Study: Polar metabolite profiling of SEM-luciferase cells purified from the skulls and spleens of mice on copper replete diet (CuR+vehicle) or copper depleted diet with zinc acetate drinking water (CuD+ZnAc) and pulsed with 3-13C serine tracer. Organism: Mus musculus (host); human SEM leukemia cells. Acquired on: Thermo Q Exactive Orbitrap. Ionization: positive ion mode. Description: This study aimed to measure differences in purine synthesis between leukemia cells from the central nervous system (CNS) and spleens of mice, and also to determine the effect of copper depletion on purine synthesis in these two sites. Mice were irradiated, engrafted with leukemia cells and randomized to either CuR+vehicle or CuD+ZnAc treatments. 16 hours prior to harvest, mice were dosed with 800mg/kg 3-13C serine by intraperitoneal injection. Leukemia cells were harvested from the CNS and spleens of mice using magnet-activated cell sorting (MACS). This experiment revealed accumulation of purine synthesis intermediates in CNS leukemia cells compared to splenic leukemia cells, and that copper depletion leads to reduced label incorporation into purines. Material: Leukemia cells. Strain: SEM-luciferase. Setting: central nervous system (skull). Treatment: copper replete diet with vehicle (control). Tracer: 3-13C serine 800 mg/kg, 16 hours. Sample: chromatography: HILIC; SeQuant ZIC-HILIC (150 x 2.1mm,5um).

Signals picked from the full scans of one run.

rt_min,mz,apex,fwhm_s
4.46,209.057,2.4e5,23
4.46,354.988,1.8e5,17
4.46,242.207,1.2e5,10
4.48,398.955,7.2e5,8
4.48,330.046,4.0e5,7
4.48,438.034,2.8e5,6
4.48,114.054,2.7e5,14
4.48,136.075,2.3e5,26
4.48,283.180,2.1e5,57
4.48,232.077,1.9e5,16
4.48,186.112,1.5e5,19
4.48,219.053,1.4e5,11
4.48,506.224,1.3e5,7
4.50,129.104,1.3e6,6
4.50,192.086,1.1e6,15
4.50,201.051,1.1e6,6
4.50,209.090,9.1e5,25
4.50,696.987,6.8e5,10
4.50,132.096,4.8e5,29
4.50,132.097,3.4e5,9
4.50,420.127,3.0e5,14
4.50,142.049,2.6e5,18
4.50,159.076,1.7e5,10
4.50,136.111,1.6e5,26
4.50,200.183,1.5e5,27
4.50,182.047,1.2e5,6
4.52,228.095,1.0e6,11
4.52,271.030,8.6e5,10
4.52,283.028,5.8e5,17
4.52,818.899,4.2e5,29
4.52,192.064,4.2e5,14
4.52,364.971,3.6e5,21
4.52,543.998,3.0e5,22
4.52,402.074,2.6e5,9
4.52,221.089,2.4e5,9
4.52,557.162,2.2e5,13
4.52,280.153,2.1e5,17
4.52,250.068,2.0e5,9
4.52,745.524,1.9e5,14
4.52,259.096,1.9e5,13
4.52,256.169,1.9e5,10
4.54,337.017,1.5e6,15
4.54,168.010,4.3e5,16
4.54,132.105,4.1e5,31
4.54,167.081,4.0e5,17
4.54,350.994,3.5e5,16
4.54,319.006,3.4e5,7
4.54,459.044,3.2e5,7
4.54,332.132,2.3e5,8
4.54,747.538,2.3e5,6
4.54,208.168,2.2e5,14
4.54,242.170,1.7e5,24
4.54,129.065,1.6e5,13
4.54,182.190,1.5e5,15
4.54,210.110,1.4e5,13
4.54,706.558,1.3e5,6
4.54,98.096,1.3e5,15
4.56,85.028,5.4e5,6
4.56,769.525,3.8e5,22
4.56,284.089,2.4e5,8
4.56,354.970,2.4e5,52
4.56,750.375,2.2e5,11
4.56,158.080,2.1e5,21
4.56,203.081,1.3e5,10
4.58,248.143,1.4e6,22
4.58,217.094,5.8e5,10
4.58,112.086,5.3e5,7
4.58,420.296,2.1e5,11
4.58,207.016,2.0e5,17
4.60,138.115,8.5e5,40
4.60,177.057,6.8e5,15
4.60,413.119,3.3e5,30
4.60,424.340,2.2e5,10
4.60,433.258,2.0e5,16
4.62,194.084,1.3e6,16
4.62,193.154,1.3e6,14
4.62,420.934,7.7e5,26
4.62,608.350,6.1e5,19
4.62,477.921,3.3e5,34
4.62,421.313,2.4e5,7
4.62,217.115,2.2e5,21
4.62,290.259,1.8e5,8
4.64,528.040,9.4e5,36
4.64,830.876,5.0e5,22
4.64,830.426,5.0e5,14
4.64,90.547,4.1e5,26
4.64,269.080,4.0e5,13
4.64,451.911,3.5e5,21
4.64,368.406,2.2e5,18
4.65,560.012,7.9e5,21
4.65,131.081,4.6e5,25
4.65,648.346,2.8e5,13
4.65,389.238,2.7e5,16
4.65,305.145,2.1e5,13
4.65,403.096,2.1e5,8
4.65,709.459,2.0e5,10
4.65,362.140,1.8e5,14
4.67,520.299,1.1e6,16
4.67,396.177,2.6e5,63
4.67,560.294,2.4e5,29
4.67,604.319,2.4e5,23
4.67,91.106,2.0e5,15
4.67,159.157,2.0e5,10
4.69,845.411,4.2e5,69
4.69,846.875,3.5e5,16
4.69,472.246,3.2e5,10
4.69,565.328,2.6e5,13
4.69,319.007,2.5e5,11
4.69,621.406,2.0e5,56
4.71,344.211,8.8e5,29
4.71,476.277,8.5e5,19
4.71,283.165,4.1e5,30
4.71,466.878,3.8e5,41
4.71,90.546,3.5e5,23
4.71,91.713,2.7e5,15
4.71,561.015,2.5e5,15
4.71,205.119,2.1e5,9
4.71,261.123,1.9e5,55
4.71,102.066,1.9e5,6
4.73,432.255,9.5e5,19
4.73,231.093,4.6e5,41
4.73,227.136,3.7e5,22
4.75,814.431,3.0e5,67
4.75,206.064,1.4e5,25
4.77,119.091,1.1e6,25
4.77,708.455,4.6e5,25
4.77,516.268,3.0e5,10
4.77,533.354,2.8e5,34
4.77,436.907,2.7e5,27
4.77,831.429,2.6e5,35
4.77,468.360,2.4e5,9
4.79,245.059,1.4e6,26
4.79,118.077,1.1e6,21
4.79,388.234,8.7e5,17
4.79,177.142,7.9e5,15
4.79,161.037,4.1e5,26
4.79,91.714,2.0e5,9
4.79,75.055,1.7e5,46
4.79,428.223,1.7e5,13
4.79,345.215,1.6e5,9
4.81,450.907,1.3e6,42
4.81,665.430,3.3e5,33
4.81,113.071,3.2e5,27
4.81,117.945,2.9e5,24
4.81,256.169,2.6e5,13
4.81,181.096,2.3e5,19
4.81,380.318,2.2e5,23
4.83,239.144,8.5e5,45
4.83,118.109,4.0e5,22
4.83,360.345,2.3e5,9
4.83,658.475,2.2e5,37
4.83,246.164,2.1e5,42
4.85,200.175,7.8e5,17
4.85,120.086,3.1e5,25
4.85,415.991,3.0e5,14
4.85,203.061,2.1e5,30
4.85,410.918,2.0e5,16
4.85,706.505,1.8e5,33
4.88,81.044,4.9e5,79
4.88,192.159,1.9e5,22
4.90,132.080,8.4e5,19
4.90,118.095,7.7e5,8
4.90,151.057,4.4e5,9
4.90,264.072,3.9e5,26
4.90,275.062,3.7e5,18
4.90,556.408,1.5e5,54
4.92,195.122,6.7e5,53
4.92,115.054,2.7e5,18
4.92,160.075,2.6e5,14
4.92,189.067,2.5e5,21
4.92,215.128,2.2e5,14
4.92,227.076,2.0e5,16
4.92,261.061,2.0e5,70
4.92,84.080,1.9e5,9
4.92,795.577,1.6e5,30
4.92,180.101,1.5e5,46
4.92,303.064,1.2e5,7
4.94,206.093,4.7e5,18
4.94,621.406,2.2e5,53
4.94,403.096,2.1e5,40
4.94,202.107,2.0e5,40
4.94,350.289,1.7e5,19
4.94,735.539,1.3e5,19
4.96,216.131,1.5e6,18
4.96,129.102,1.0e6,14
4.96,109.063,7.1e5,16
4.96,633.007,2.9e5,23
4.96,138.091,2.4e5,55
4.96,153.057,2.4e5,15
4.96,371.210,2.3e5,40
4.96,772.589,2.1e5,7
4.96,577.969,1.9e5,13
4.96,191.163,1.8e5,18
4.96,797.593,1.6e5,32
4.96,155.081,1.5e5,6
4.96,763.564,1.5e5,13
4.98,144.080,1.5e6,23
4.98,199.107,1.4e6,19
4.98,143.072,3.9e5,23
4.98,601.035,2.9e5,24
4.98,431.359,2.0e5,32
4.98,149.059,2.0e5,16
4.98,86.060,1.9e5,29
4.98,137.065,1.9e5,61
4.98,718.540,1.7e5,15
4.98,837.590,1.7e5,33
4.98,157.133,1.6e5,21
4.98,483.379,1.5e5,33
4.98,262.157,1.4e5,9
4.98,103.054,1.4e5,18
4.98,175.071,1.4e5,6
5.00,118.065,1.2e6,26
5.00,170.059,6.7e5,19
5.00,117.057,3.2e5,19
5.00,130.065,3.0e5,17
5.00,858.402,3.0e5,19
5.00,313.131,2.9e5,68
5.00,142.065,2.5e5,18
5.00,192.137,2.5e5,57
5.00,193.158,2.1e5,64
5.00,815.435,1.7e5,33
5.00,302.184,1.6e5,10
5.00,846.413,1.5e5,17
5.00,109.101,1.5e5,11
5.00,438.195,1.4e5,11
5.02,155.068,6.4e5,22
5.02,158.067,6.2e5,21
5.02,188.079,4.1e5,15
5.02,150.064,3.9e5,18
5.02,175.147,2.5e5,11
5.02,744.556,2.0e5,23
5.02,124.039,1.6e5,54
5.02,190.070,1.5e5,11
5.02,150.008,1.3e5,9
5.04,151.057,4.7e5,13
5.04,366.281,1.9e5,22
5.04,200.183,1.9e5,18
5.04,219.054,1.4e5,10
5.04,72.050,1.3e5,38
5.04,204.105,1.2e5,11
5.06,205.085,5.5e5,19
5.06,354.971,2.1e5,52
5.06,267.076,1.9e5,49
5.06,208.168,1.7e5,30
5.06,368.297,1.7e5,29
5.06,290.259,1.7e5,37
5.06,280.153,1.6e5,72
5.06,209.090,1.4e5,14
5.06,426.346,1.2e5,8
5.07,844.407,7.1e5,76
5.07,188.062,3.5e5,14
5.07,166.053,3.4e5,24
5.07,435.913,2.7e5,18
5.07,239.134,2.5e5,69
5.07,230.170,1.5e5,11
5.07,72.049,1.2e5,23
5.09,203.102,1.1e6,23
5.09,547.975,5.7e5,28
5.09,436.907,2.0e5,43
5.09,815.603,1.9e5,37
5.09,119.085,1.8e5,22
5.09,859.406,1.6e5,14
5.09,135.101,1.6e5,8
5.09,170.117,1.6e5,57
5.09,157.071,1.6e5,11
5.09,747.539,1.5e5,9
5.09,769.560,1.5e5,9
5.09,256.169,1.3e5,53
5.11,237.191,5.8e5,57
5.11,506.224,2.1e5,32
5.11,120.101,1.5e5,7
5.11,299.150,1.5e5,39
5.11,435.194,1.3e5,9
5.13,214.069,1.7e5,46
5.13,461.181,1.6e5,59
5.13,155.106,1.3e5,36
5.15,147.076,1.9e5,30
5.15,370.312,1.2e5,18
5.15,571.427,1.2e5,7
5.17,204.132,4.0e5,18
5.17,911.982,1.3e5,20
5.19,138.054,1.2e6,25
5.19,157.169,5.0e5,37
5.19,353.308,1.8e5,37
5.19,122.069,1.6e5,29
5.19,113.023,1.5e5,8
5.19,419.091,1.4e5,15
5.21,516.004,9.1e5,28
5.21,306.087,2.6e5,14
5.21,135.101,1.3e5,11
5.21,103.053,1.3e5,10
5.23,73.076,2.4e5,8
5.23,97.076,2.0e5,16
5.23,142.122,1.4e5,44
5.23,527.401,1.4e5,6
5.25,221.110,3.3e5,31
5.25,112.086,3.1e5,15
5.25,257.107,2.4e5,28
5.25,173.091,1.6e5,45
5.25,269.203,1.5e5,33
5.25,763.565,1.4e5,13
5.25,476.277,1.3e5,14
5.25,149.070,1.3e5,24
5.25,381.152,1.2e5,10
5.27,112.050,1.0e6,23
5.27,167.081,3.5e5,24
5.27,358.351,2.5e5,61
5.27,294.106,1.5e5,35
5.27,399.214,1.3e5,10
5.27,234.144,1.3e5,28
5.29,141.065,7.0e5,9
5.29,72.044,4.6e5,41
5.29,204.131,4.5e5,9
5.29,203.137,3.9e5,22
5.29,201.086,2.3e5,40
5.29,517.007,2.1e5,29
5.29,171.076,2.0e5,48
5.29,421.312,1.6e5,15
5.29,211.179,1.6e5,40
5.29,297.123,1.3e5,31
5.29,439.356,1.3e5,17
5.29,104.059,1.2e5,10
5.30,244.087,5.4e5,20
5.30,138.076,3.3e5,31
5.30,134.081,1.8e5,25
5.30,217.115,1.6e5,48
5.30,155.081,1.4e5,36
5.30,249.102,1.4e5,21
5.30,120.069,1.2e5,23
5.30,813.944,1.2e5,14
5.32,232.077,1.9e5,33
5.32,130.162,1.3e5,9
5.34,90.055,4.4e5,32
5.34,223.097,1.7e5,33
5.34,314.170,1.5e5,14
5.34,262.157,1.5e5,8
5.34,528.369,1.3e5,10
5.36,84.044,5.8e5,38
5.36,283.069,1.4e5,10
5.36,792.572,1.3e5,17
5.36,131.155,1.3e5,17
5.38,119.081,4.1e5,32
5.38,74.060,3.7e5,46
5.38,224.110,1.8e5,25
5.38,120.069,1.5e5,13
5.40,118.122,2.2e5,8
5.42,141.065,1.1e6,14
5.42,143.081,8.4e5,25
5.42,204.085,8.1e5,49
5.42,159.076,6.6e5,18
5.42,796.510,1.8e5,17
5.42,102.051,1.4e5,25
5.42,269.099,1.3e5,52
5.44,294.072,5.9e5,17
5.44,219.094,5.7e5,57
5.44,276.062,4.6e5,15
5.44,190.049,4.0e5,62
5.44,650.434,2.0e5,41
5.44,150.112,1.6e5,67
5.44,302.232,1.6e5,13
5.44,166.070,1.6e5,24
5.44,258.210,1.5e5,15
5.44,420.296,1.2e5,41
5.46,192.049,7.9e5,21
5.46,750.375,2.3e5,43
5.46,206.163,1.9e5,12
5.46,164.091,1.4e5,7
5.46,206.125,1.3e5,30
5.48,210.059,2.0e5,25
5.48,158.117,1.9e5,26
5.48,198.086,1.9e5,44
5.48,198.148,1.8e5,69
5.48,381.152,1.4e5,15
5.48,147.091,1.4e5,21
5.48,188.127,1.3e5,43
5.48,262.084,1.3e5,24
5.48,290.231,1.2e5,20
5.48,752.374,1.2e5,30
5.50,410.051,5.0e5,24
5.50,275.079,5.0e5,7
5.50,347.056,3.9e5,8
5.50,74.023,3.3e5,22
5.50,215.064,1.9e5,25
5.50,258.053,1.6e5,16
5.50,293.088,1.5e5,12
5.50,288.193,1.5e5,39
5.50,196.096,1.3e5,31
5.53,233.072,6.1e5,29
5.53,383.074,4.2e5,10
5.53,428.059,3.6e5,16
5.53,176.127,2.9e5,32
5.53,240.046,2.9e5,14
5.53,160.017,2.7e5,21
5.53,388.029,2.6e5,13
5.55,186.075,4.5e5,53
5.55,146.044,1.7e5,29
5.55,205.117,1.5e5,40
5.55,116.143,1.3e5,30
5.57,84.080,5.7e5,18
5.57,202.070,1.4e5,29
